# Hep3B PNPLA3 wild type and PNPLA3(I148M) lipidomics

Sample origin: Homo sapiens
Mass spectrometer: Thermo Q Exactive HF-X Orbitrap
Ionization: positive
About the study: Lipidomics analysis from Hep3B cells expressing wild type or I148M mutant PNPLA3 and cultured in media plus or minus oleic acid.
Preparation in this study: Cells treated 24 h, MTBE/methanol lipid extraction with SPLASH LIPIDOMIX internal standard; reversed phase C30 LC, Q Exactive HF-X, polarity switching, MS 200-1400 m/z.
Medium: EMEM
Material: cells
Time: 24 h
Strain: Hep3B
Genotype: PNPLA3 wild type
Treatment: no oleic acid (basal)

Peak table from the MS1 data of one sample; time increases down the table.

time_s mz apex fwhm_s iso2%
588 523.4721 1.5e6 8 -
588 721.5859 1.1e6 12 -
588 760.5825 1.1e6 114 -
588 1476.0067 1.0e6 5 -
588 1761.1041 9.7e5 6 85
588 1518.0519 7.8e5 8 -
588 369.3512 5.9e5 21 -
588 786.9659 5.8e5 16 -
589 858.5906 2.4e6 11 -
589 743.5408 1.5e6 39 -
589 736.3449 1.0e6 18 -
589 826.5944 1.0e6 22 -
589 363.2890 7.3e5 20 -
589 1619.0353 7.3e5 12 -
589 817.5765 7.1e5 20 -
589 694.8827 6.8e5 7 -
589 1428.0608 6.0e5 5 -
589 684.2962 5.9e5 9 -
590 1623.0478 1.9e6 5 46
591 841.5787 2.2e6 12 -
591 387.2889 1.6e6 12 -
591 824.5474 6.4e5 9 -
591 712.4916 5.5e5 13 -
592 907.5304 4.1e6 10 23
592 816.5738 1.2e6 24 -
592 1615.0789 7.0e5 9 -
593 1787.1169 1.3e6 6 72
593 838.5568 9.9e5 11 -
593 923.4977 8.6e5 11 -
593 571.4613 6.7e5 24 -
594 929.5116 7.1e5 10 -
594 930.6012 6.9e5 12 -
594 1616.0816 6.7e5 7 -
595 764.5206 4.9e6 7 -
595 779.5386 4.5e6 13 -
595 928.5915 1.8e6 9 -
595 651.5344 1.3e6 10 -
595 756.4881 1.1e6 7 -
595 756.6343 9.5e5 8 -
595 1620.0405 7.1e5 13 -
